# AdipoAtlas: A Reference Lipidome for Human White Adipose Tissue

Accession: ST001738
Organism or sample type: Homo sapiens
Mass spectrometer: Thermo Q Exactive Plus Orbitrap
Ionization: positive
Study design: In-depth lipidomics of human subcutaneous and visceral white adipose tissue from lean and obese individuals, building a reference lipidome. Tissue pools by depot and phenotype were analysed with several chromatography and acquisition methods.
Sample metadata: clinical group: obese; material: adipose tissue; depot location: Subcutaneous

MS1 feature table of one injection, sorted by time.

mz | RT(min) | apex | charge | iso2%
103.132 | 13.96 | 1.0e7 | - | -
118.087 | 13.99 | 2.3e6 | - | -
199.189 | 13.99 | 2.1e6 | 1 | -
149.023 | 14.00 | 2.6e6 | - | -
141.000 | 14.02 | 8.4e6 | - | -
158.027 | 14.04 | 2.6e7 | - | -
214.084 | 14.06 | 3.0e6 | - | -
118.087 | 14.08 | 2.5e6 | - | -
103.956 | 14.08 | 2.3e6 | - | -
144.982 | 14.12 | 1.1e7 | - | -
103.956 | 14.12 | 2.6e6 | - | -
159.011 | 14.13 | 2.2e6 | - | -
103.132 | 14.15 | 1.2e7 | - | -
199.189 | 14.15 | 2.1e6 | - | -
149.023 | 14.17 | 2.5e6 | - | -
199.189 | 14.17 | 2.3e6 | - | -
158.027 | 14.21 | 2.6e7 | - | -
141.000 | 14.21 | 8.3e6 | - | -
103.956 | 14.21 | 2.5e6 | - | -
214.084 | 14.23 | 2.7e6 | - | -
767.616 | 14.23 | 2.1e6 | 1 | -
103.132 | 14.24 | 1.1e7 | - | -
103.956 | 14.25 | 2.8e6 | - | -
149.024 | 14.26 | 2.2e6 | - | -
158.027 | 14.30 | 2.8e7 | - | -
100.076 | 14.30 | 4.5e6 | - | -
149.023 | 14.30 | 2.5e6 | - | -
809.605 | 14.34 | 2.6e6 | 1 | -
788.676 | 14.35 | 2.5e6 | - | -
118.087 | 14.35 | 2.4e6 | - | -
141.000 | 14.36 | 8.4e6 | - | -
793.631 | 14.36 | 2.7e6 | - | -
103.956 | 14.36 | 2.5e6 | - | -
214.084 | 14.36 | 2.4e6 | - | -
158.027 | 14.40 | 2.5e7 | - | -
141.000 | 14.42 | 8.6e6 | - | -
144.982 | 14.43 | 1.0e7 | - | -
214.085 | 14.43 | 2.3e6 | - | -
144.982 | 14.47 | 9.7e6 | - | -
144.982 | 14.52 | 1.1e7 | - | -
103.956 | 14.54 | 2.6e6 | - | -
158.027 | 14.56 | 2.6e7 | 1 | -
103.956 | 14.56 | 2.6e6 | - | -
158.027 | 14.59 | 2.6e7 | 1 | -
649.520 | 14.59 | 2.7e6 | 1 | -
214.085 | 14.59 | 2.6e6 | - | -
149.023 | 14.60 | 2.5e6 | - | -
118.087 | 14.60 | 2.4e6 | - | -
144.982 | 14.64 | 1.0e7 | - | -
149.024 | 14.64 | 2.5e6 | - | -
118.087 | 14.64 | 2.5e6 | - | -
214.095 | 14.64 | 2.3e6 | - | -
158.027 | 14.70 | 2.7e7 | 1 | -
141.000 | 14.70 | 8.1e6 | - | -
103.956 | 14.72 | 2.7e6 | - | -
819.647 | 14.73 | 3.3e6 | 1 | 18
835.621 | 14.73 | 3.0e6 | 1 | -
814.692 | 14.73 | 2.9e6 | 1 | 16
141.000 | 14.74 | 8.2e6 | - | -
214.095 | 14.79 | 2.6e6 | - | -
159.011 | 14.81 | 2.3e6 | - | -
198.185 | 14.81 | 1.7e7 | 1 | 1
214.084 | 14.82 | 2.7e6 | - | -
103.956 | 14.82 | 2.7e6 | - | -
144.982 | 14.86 | 1.0e7 | - | -
158.027 | 14.87 | 2.7e7 | 1 | 5
103.132 | 14.91 | 1.1e7 | - | -
100.076 | 14.91 | 4.8e6 | - | -
141.000 | 14.92 | 8.2e6 | - | -
214.085 | 14.92 | 2.3e6 | - | -
733.574 | 14.93 | 2.6e6 | 1 | 13
118.087 | 14.94 | 2.4e6 | - | -
717.600 | 14.95 | 3.8e6 | 1 | -
146.980 | 14.97 | 5.0e6 | - | -
712.645 | 14.98 | 5.1e6 | 1 | 14
103.956 | 14.99 | 2.5e6 | - | -
158.027 | 15.00 | 2.7e7 | - | -
212.074 | 15.01 | 2.2e6 | - | -
144.982 | 15.04 | 1.0e7 | - | -
743.616 | 15.04 | 9.6e6 | - | -
118.087 | 15.05 | 2.1e6 | - | -
103.956 | 15.06 | 2.5e6 | - | -
738.660 | 15.06 | 1.5e7 | 1 | 12
141.000 | 15.06 | 8.0e6 | - | -
759.590 | 15.06 | 6.4e6 | - | -
744.619 | 15.06 | 4.7e6 | - | -
158.027 | 15.09 | 2.7e7 | 1 | 5
760.593 | 15.09 | 3.3e6 | 1 | -
897.752 | 15.09 | 2.7e6 | 1 | -
118.087 | 15.10 | 2.2e6 | - | -
141.000 | 15.15 | 8.6e6 | - | -
214.084 | 15.15 | 2.6e6 | - | -
141.000 | 15.19 | 8.0e6 | - | -
214.085 | 15.22 | 2.7e6 | - | -
144.982 | 15.26 | 9.7e6 | - | -
149.023 | 15.26 | 2.7e6 | - | -
198.185 | 15.27 | 1.7e7 | - | -
215.089 | 15.28 | 2.8e6 | - | -
103.956 | 15.28 | 2.6e6 | - | -
158.027 | 15.29 | 2.7e7 | - | -
144.982 | 15.29 | 1.1e7 | - | -
141.000 | 15.29 | 8.5e6 | - | -
118.087 | 15.29 | 2.3e6 | - | -
231.116 | 15.31 | 1.1e7 | - | -
103.132 | 15.32 | 1.1e7 | - | -
118.087 | 15.32 | 2.2e6 | - | -
212.074 | 15.33 | 2.2e6 | - | -
158.027 | 15.38 | 2.5e7 | - | -
103.132 | 15.40 | 1.1e7 | - | -
144.982 | 15.41 | 1.0e7 | - | -
214.095 | 15.45 | 2.2e6 | - | -
158.027 | 15.46 | 2.6e7 | - | -
214.085 | 15.46 | 2.4e6 | - | -
785.605 | 15.47 | 7.8e6 | - | -
144.982 | 15.48 | 9.6e6 | - | -
769.631 | 15.49 | 1.2e7 | 1 | -
149.023 | 15.49 | 2.7e6 | - | -
786.609 | 15.50 | 4.0e6 | 1 | 8
118.087 | 15.50 | 2.2e6 | - | -
764.676 | 15.51 | 1.7e7 | 1 | 15
100.076 | 15.53 | 4.3e6 | - | -
158.027 | 15.54 | 2.6e7 | - | -
103.956 | 15.55 | 2.6e6 | - | -
149.023 | 15.55 | 2.6e6 | - | -
214.095 | 15.55 | 2.5e6 | 1 | -
118.087 | 15.56 | 2.2e6 | - | -
840.707 | 15.58 | 2.3e6 | 1 | -
118.087 | 15.58 | 2.3e6 | - | -
144.982 | 15.59 | 9.7e6 | - | -
100.076 | 15.62 | 4.3e6 | - | -
141.000 | 15.63 | 8.1e6 | - | -
214.085 | 15.63 | 2.2e6 | - | -
118.087 | 15.64 | 2.2e6 | - | -
149.023 | 15.64 | 2.6e6 | - | -
158.027 | 15.65 | 2.6e7 | 1 | 5
214.085 | 15.68 | 2.3e6 | - | -
103.956 | 15.68 | 2.2e6 | - | -
118.087 | 15.69 | 2.1e6 | - | -
141.000 | 15.71 | 8.0e6 | - | -
811.621 | 15.71 | 7.8e6 | 1 | -
103.956 | 15.71 | 2.7e6 | - | -
100.076 | 15.72 | 4.7e6 | - | -
149.023 | 15.72 | 2.6e6 | - | -
790.692 | 15.73 | 1.9e7 | 1 | 15
795.647 | 15.73 | 1.2e7 | 1 | 15
214.095 | 15.75 | 2.2e6 | - | -
103.132 | 15.77 | 1.0e7 | - | -
199.189 | 15.78 | 2.3e6 | - | -
118.087 | 15.79 | 2.3e6 | - | -
158.027 | 15.81 | 2.5e7 | - | -
149.023 | 15.81 | 2.6e6 | - | -
103.132 | 15.83 | 1.1e7 | - | -
216.085 | 15.85 | 1.6e7 | - | -
149.023 | 15.85 | 2.5e6 | - | -
100.076 | 15.86 | 4.2e6 | - | -
199.189 | 15.88 | 2.0e6 | 1 | -
214.095 | 15.89 | 2.1e6 | - | -
214.085 | 15.91 | 2.5e6 | - | -
103.956 | 15.92 | 2.4e6 | - | -
890.780 | 15.93 | 3.2e6 | 1 | -
146.980 | 15.94 | 4.5e6 | - | -
895.736 | 15.95 | 2.6e6 | 1 | -
103.956 | 15.95 | 2.4e6 | - | -
214.085 | 15.96 | 2.4e6 | - | -
159.011 | 15.96 | 2.2e6 | - | -
141.000 | 15.99 | 8.3e6 | - | -
149.023 | 16.00 | 2.7e6 | - | -
214.095 | 16.00 | 2.1e6 | - | -
144.982 | 16.02 | 1.0e7 | - | -
103.956 | 16.03 | 2.4e6 | - | -
103.132 | 16.07 | 1.1e7 | - | -
212.074 | 16.07 | 2.1e6 | - | -
214.095 | 16.09 | 2.2e6 | - | -
103.956 | 16.09 | 2.2e6 | - | -
214.085 | 16.10 | 2.3e6 | - | -
146.980 | 16.12 | 4.7e6 | - | -
141.000 | 16.14 | 8.1e6 | - | -
100.076 | 16.14 | 4.4e6 | - | -
149.023 | 16.17 | 2.5e6 | - | -
158.027 | 16.19 | 2.7e7 | - | -
100.076 | 16.19 | 4.1e6 | - | -
158.027 | 16.21 | 2.3e7 | - | -
103.956 | 16.21 | 2.5e6 | - | -
144.982 | 16.22 | 1.0e7 | - | -
141.000 | 16.22 | 7.9e6 | - | -
149.023 | 16.24 | 2.5e6 | - | -
158.027 | 16.30 | 2.5e7 | - | -
214.095 | 16.30 | 2.2e6 | - | -
149.023 | 16.31 | 2.4e6 | - | -
159.011 | 16.32 | 2.0e6 | - | -
118.087 | 16.33 | 2.2e6 | - | -
103.956 | 16.33 | 2.1e6 | - | -
816.707 | 16.34 | 2.5e7 | - | -
146.980 | 16.34 | 4.6e6 | - | -
818.714 | 16.34 | 4.0e6 | - | -
821.663 | 16.35 | 1.3e7 | 1 | 17
837.636 | 16.35 | 8.4e6 | - | -
215.089 | 16.35 | 2.6e6 | - | -
103.956 | 16.35 | 2.2e6 | - | -
158.027 | 16.37 | 2.6e7 | 1 | -
